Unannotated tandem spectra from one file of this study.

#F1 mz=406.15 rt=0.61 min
{(214.16 100), (215.95 56), (86.50 11), (95.73 10), (158.40 10), (168.36 9), (143.08 9), (54.90 9), (66.09 8)}

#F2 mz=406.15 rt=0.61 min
{(221.15 100), (251.66 73), (103.18 68), (231.05 63), (153.79 61), (97.52 59), (175.83 56), (70.86 56), (72.54 53), (163.65 52), (60.19 49)}

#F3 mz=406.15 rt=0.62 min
{(214.16 100), (221.15 63), (164.98 50), (150.91 46), (76.47 45), (127.21 43), (79.27 40), (52.44 39), (83.62 39)}

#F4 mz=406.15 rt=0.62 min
{(214.16 100), (215.97 57), (205.53 16), (255.07 13), (85.11 12), (145.10 12), (103.28 12), (89.13 12), (143.08 11), (74.25 11), (53.11 11), (75.42 11)}

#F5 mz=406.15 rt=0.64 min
{(221.14 100), (70.52 82), (261.39 79), (129.74 75), (59.38 74), (121.14 74)}

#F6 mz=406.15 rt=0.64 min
{(214.16 100), (197.64 21), (199.27 19), (212.21 19), (304.28 18), (97.73 17), (108.80 17)}

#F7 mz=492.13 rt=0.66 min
{(89.02 100), (59.01 79), (71.01 61), (101.02 26), (113.02 22), (221.16 22), (119.03 20), (150.59 17), (59.34 17), (60.54 17), (54.88 17), (161.05 16), (133.16 16), (459.52 16), (62.10 16), (92.81 15), (154.92 15), (263.08 14), (220.86 14), (61.39 14), (52.81 14), (53.47 13)}

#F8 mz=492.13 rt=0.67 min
{(59.01 100), (221.16 97), (71.01 80), (117.32 73), (474.26 68), (186.40 65), (108.58 58)}

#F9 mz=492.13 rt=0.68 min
{(215.98 100), (89.02 91), (59.01 68), (101.02 58), (71.01 54), (119.03 25), (113.02 20), (163.25 17), (378.89 17), (256.64 16), (472.22 15), (340.64 15), (64.67 15), (369.24 14), (96.23 14), (348.94 14), (99.63 14), (68.44 13), (53.13 12), (88.98 12)}

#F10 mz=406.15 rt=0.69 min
{(214.15 100), (221.16 54), (86.02 54), (75.46 47), (65.35 46), (91.91 44), (81.42 43), (118.40 43), (120.40 42), (52.24 38)}

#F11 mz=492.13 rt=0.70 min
{(202.86 100), (221.16 99), (59.01 94), (108.10 92), (286.87 89), (74.58 85), (275.16 83), (106.25 83), (103.72 78)}

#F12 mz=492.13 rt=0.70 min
{(215.99 100), (59.01 70), (101.02 47), (89.02 43), (71.01 38), (152.98 24), (245.95 23), (124.15 21), (80.58 21), (316.88 21)}

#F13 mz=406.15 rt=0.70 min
{(214.15 100), (221.16 25), (155.43 17), (155.11 16), (266.84 16), (274.32 15), (199.06 15), (71.55 15), (53.95 14)}

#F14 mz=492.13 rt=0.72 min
{(176.26 100), (163.98 92), (62.84 91), (188.03 90), (195.30 87), (156.32 86), (53.41 86), (82.85 79), (76.90 79)}

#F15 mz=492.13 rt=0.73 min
{(169.87 100), (67.88 83), (221.16 82), (318.25 78), (238.00 75), (182.28 74), (213.90 74), (339.64 72), (181.65 71), (67.56 68), (66.51 63), (109.20 63)}

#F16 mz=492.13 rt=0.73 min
{(215.32 100), (71.01 15), (327.59 15), (78.08 14), (59.01 14), (199.88 14), (65.80 14), (304.30 14)}

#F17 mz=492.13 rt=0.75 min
{(215.33 100), (215.30 69), (304.28 25), (107.94 22), (100.62 22), (125.78 20), (188.69 20), (59.90 18)}

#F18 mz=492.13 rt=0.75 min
{(80.30 100), (315.36 97), (188.89 92), (314.85 91), (59.62 82), (80.66 81), (101.95 78), (263.93 78), (95.98 78), (101.38 77), (71.42 76), (94.77 70)}

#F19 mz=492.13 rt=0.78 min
{(221.17 100), (119.29 99), (98.42 89), (190.26 87), (74.63 83), (216.03 79), (57.25 78)}

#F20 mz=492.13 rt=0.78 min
{(215.33 100), (215.30 64), (486.03 22), (132.52 22), (378.16 21), (157.46 21), (76.97 20), (95.20 19)}

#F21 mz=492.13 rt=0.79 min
{(221.16 100), (314.20 78), (260.85 76), (92.87 76), (146.41 75), (241.32 74), (58.47 69)}

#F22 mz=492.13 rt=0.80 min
{(215.31 100), (304.31 29), (304.28 23), (265.56 22), (85.00 21), (80.36 18), (235.00 17), (56.79 16)}

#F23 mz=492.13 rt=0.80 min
{(446.90 100), (435.01 91), (245.72 88), (221.17 87), (161.77 86), (77.72 84), (341.75 84), (318.84 83), (110.88 81)}

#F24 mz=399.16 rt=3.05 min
{(216.01 100), (216.04 49), (263.73 23), (124.97 21), (171.70 21), (60.59 21), (113.28 20), (52.13 19)}

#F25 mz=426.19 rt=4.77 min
{(221.15 100), (256.37 85), (66.03 76), (76.15 74), (124.35 72), (192.28 71), (58.03 70), (71.71 64)}

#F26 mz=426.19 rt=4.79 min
{(215.77 100), (304.28 18), (307.71 18), (233.03 18), (355.50 16), (113.15 16), (109.82 16), (113.89 15), (56.19 15), (56.91 13)}

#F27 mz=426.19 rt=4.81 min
{(221.14 100), (379.11 85), (137.17 77), (318.10 75), (311.01 74), (283.86 71), (89.05 68), (72.18 68), (64.17 66), (84.93 63), (113.61 63)}

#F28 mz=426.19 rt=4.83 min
{(221.14 100), (75.07 62), (65.66 57), (102.99 57), (127.50 55), (118.47 53), (82.53 53), (146.54 51), (124.32 50)}

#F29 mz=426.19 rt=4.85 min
{(221.15 100), (169.52 90), (83.41 81), (103.70 78), (116.96 77), (58.11 74), (95.01 70), (77.36 67)}

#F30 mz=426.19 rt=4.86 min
{(215.78 100), (215.80 19), (304.28 18), (150.74 16), (71.04 16), (106.85 15), (61.11 15)}

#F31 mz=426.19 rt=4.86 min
{(221.15 100), (57.95 91), (218.87 88), (277.23 83), (127.62 81), (92.26 77), (64.07 74), (50.15 72)}

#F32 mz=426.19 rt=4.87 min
{(215.78 100), (215.80 34), (228.48 22), (63.73 21), (419.58 19), (369.79 18), (199.40 18), (62.18 18), (105.39 17), (350.94 17), (156.29 17), (61.48 16)}

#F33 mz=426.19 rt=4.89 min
{(215.78 100), (253.06 14), (285.94 14), (204.61 12), (150.10 12), (51.01 11), (100.82 11), (79.08 11)}

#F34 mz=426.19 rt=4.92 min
{(221.16 100), (169.27 83), (349.26 79), (231.08 75), (296.09 74), (51.44 73), (65.10 68), (59.81 65), (64.47 64), (67.44 63)}

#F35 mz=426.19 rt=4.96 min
{(215.78 100), (263.50 16), (114.57 14)}

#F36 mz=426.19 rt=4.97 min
{(138.20 100), (161.70 99), (221.16 94), (54.63 81), (59.21 80), (93.46 78), (100.41 76), (70.87 76), (224.12 75)}

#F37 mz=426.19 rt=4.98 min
{(221.16 100), (173.48 97), (63.42 90), (111.70 90), (57.48 86), (60.96 86), (99.15 85), (94.54 84), (64.55 82), (84.54 81)}

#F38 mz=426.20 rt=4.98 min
{(198.82 100), (383.07 97), (143.31 92), (90.72 90), (105.38 82), (133.74 81), (65.26 81)}

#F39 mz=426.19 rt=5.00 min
{(125.50 100), (378.51 100), (394.39 98), (125.81 90), (83.11 89), (91.68 85), (127.68 84), (76.05 83), (61.28 81)}

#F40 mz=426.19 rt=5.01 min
{(221.15 100), (338.02 88), (122.96 63), (82.73 62), (63.40 58)}
